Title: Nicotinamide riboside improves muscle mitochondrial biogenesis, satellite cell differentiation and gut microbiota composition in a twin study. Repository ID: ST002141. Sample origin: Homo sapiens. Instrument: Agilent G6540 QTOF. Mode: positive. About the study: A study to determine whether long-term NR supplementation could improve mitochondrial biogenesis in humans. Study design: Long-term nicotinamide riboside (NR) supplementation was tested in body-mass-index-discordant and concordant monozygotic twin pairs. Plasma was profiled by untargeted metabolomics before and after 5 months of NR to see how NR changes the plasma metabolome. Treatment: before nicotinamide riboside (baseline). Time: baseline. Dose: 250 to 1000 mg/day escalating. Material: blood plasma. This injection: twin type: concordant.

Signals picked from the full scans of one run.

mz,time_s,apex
562.326,80,2.5e3
528.382,80,1.9e3
734.460,80,9.3e2
590.381,80,8.7e2
585.372,80,8.4e2
341.306,80,7.0e2
744.447,80,4.9e2
219.013,80,4.9e2
541.348,80,4.1e2
217.014,81,1.1e3
381.341,81,5.8e2
266.223,81,5.5e2
59.060,82,2.9e3
1589.050,82,1.2e3
136.048,82,1.0e3
322.286,82,7.7e2
1085.664,82,6.9e2
158.104,82,2.7e3
172.120,82,1.3e3
776.510,82,4.3e2
596.392,83,1.3e3
750.490,83,6.6e2
1083.671,83,5.6e2
621.275,83,4.2e2
396.163,83,2.0e3
523.110,83,1.3e3
151.062,83,1.2e3
1131.716,83,1.2e3
1057.749,83,1.1e3
283.104,83,1.0e3
1059.768,83,9.8e2
1055.718,83,8.6e2
746.460,83,7.1e2
1587.035,83,6.7e2
504.345,84,3.4e3
1563.037,84,2.3e3
534.390,84,2.2e3
648.387,84,1.5e3
526.864,84,1.5e3
585.269,84,9.4e2
330.228,84,8.6e2
532.339,84,5.9e2
351.242,84,5.9e2
682.327,85,2.5e3
560.312,85,1.6e3
1561.018,85,1.6e3
558.294,85,1.5e3
746.566,85,4.6e2
502.329,85,3.5e3
963.638,85,2.6e3
148.133,85,1.7e3
988.646,85,1.2e3
1559.003,85,9.3e2
578.392,85,7.8e2
1105.697,85,7.3e2
1525.023,85,7.1e2
604.431,85,4.7e2
1527.032,85,4.6e2
1081.606,86,5.3e2
1068.577,86,5.2e2
623.441,86,5.1e2
1053.621,86,5.0e2
702.543,86,4.6e2
1523.027,86,4.3e2
313.274,86,2.2e3
1501.038,86,8.7e2
532.372,86,5.2e2
258.111,87,2.7e3
104.107,87,1.1e3
1532.988,87,9.0e2
1499.033,87,7.8e2
498.228,87,7.5e2
1383.889,87,4.8e2
613.417,87,4.2e2
166.063,88,3.4e3
1030.130,88,1.0e3
1253.900,88,5.7e2
1266.793,88,5.4e2
1018.133,88,1.8e3
1508.989,88,1.5e3
1484.988,88,1.4e3
582.425,88,7.1e2
770.966,88,6.7e2
599.441,88,5.9e2
622.439,88,5.8e2
554.394,89,1.9e3
768.538,89,1.4e3
1044.584,89,1.2e3
722.460,89,1.1e3
692.414,89,7.9e2
1255.916,89,5.5e2
930.572,89,4.1e2
987.642,89,2.5e3
595.256,89,1.3e3
1011.643,89,1.2e3
718.433,89,8.9e2
227.175,89,8.3e2
736.473,89,8.2e2
584.337,89,6.6e2
1473.004,89,5.6e2
318.226,89,4.8e2
1080.575,89,4.2e2
516.307,90,2.5e3
506.324,90,1.4e3
892.591,90,1.2e3
889.565,90,1.0e3
999.667,90,8.0e2
208.135,90,7.3e2
532.280,90,6.5e2
262.253,90,5.6e2
550.389,90,4.7e2
86.071,90,4.0e2
504.345,91,2.1e3
227.126,91,1.8e3
844.537,91,1.4e3
850.525,91,1.4e3
606.450,91,1.1e3
720.445,91,9.2e2
999.659,91,7.6e2
158.104,91,7.4e2
842.522,91,7.1e2
732.444,91,6.2e2
172.097,91,5.9e2
710.460,91,1.6e3
640.319,91,1.3e3
775.566,91,6.5e2
853.540,91,6.1e2
256.852,91,6.0e2
816.575,91,5.8e2
788.613,91,5.4e2
319.285,91,4.9e2
1126.513,91,4.6e2
378.320,91,4.5e2
773.553,91,4.4e2
266.139,92,2.9e3
584.369,92,2.3e3
319.166,92,2.0e3
132.102,92,1.5e3
493.308,92,8.5e2
469.392,92,7.1e2
322.280,92,6.2e2
563.351,92,6.1e2
60.081,92,6.1e2
594.411,92,5.7e2
884.530,92,5.2e2
154.063,92,5.2e2
116.071,92,5.1e2
564.363,92,4.1e2
552.329,93,1.9e3
250.105,93,1.8e3
136.112,93,1.5e3
600.329,93,9.6e2
961.626,93,7.2e2
229.198,93,6.3e2
602.343,93,6.3e2
702.542,93,5.1e2
711.103,93,4.9e2
838.555,93,4.4e2
949.657,93,1.6e3
535.318,93,1.5e3
706.428,93,1.2e3
664.456,93,1.1e3
707.429,93,6.7e2
780.550,93,5.9e2
188.127,93,5.8e2
582.323,93,4.7e2
810.596,93,4.3e2
450.299,94,7.7e2
985.621,94,7.4e2
243.206,94,5.6e2
382.140,94,5.3e2
866.557,94,4.6e2
935.610,94,2.6e3
538.386,94,1.4e3
865.564,94,8.4e2
282.279,94,6.6e2
757.560,94,5.5e2
631.177,94,4.7e2
302.197,94,4.4e2
171.148,94,4.0e2
624.388,95,2.0e3
663.453,95,1.8e3
576.329,95,1.4e3
245.158,95,1.1e3
506.264,95,1.0e3
708.443,95,1.0e3
694.429,95,9.5e2
239.149,95,9.5e2
226.184,95,8.1e2
434.202,95,5.3e2
267.171,95,5.2e2
580.359,95,4.9e2
553.336,95,4.5e2
675.541,95,4.5e2
362.760,96,2.2e3
139.123,96,1.3e3
243.135,96,6.4e2
337.146,96,5.9e2
243.288,96,8.6e2
513.420,96,6.7e2
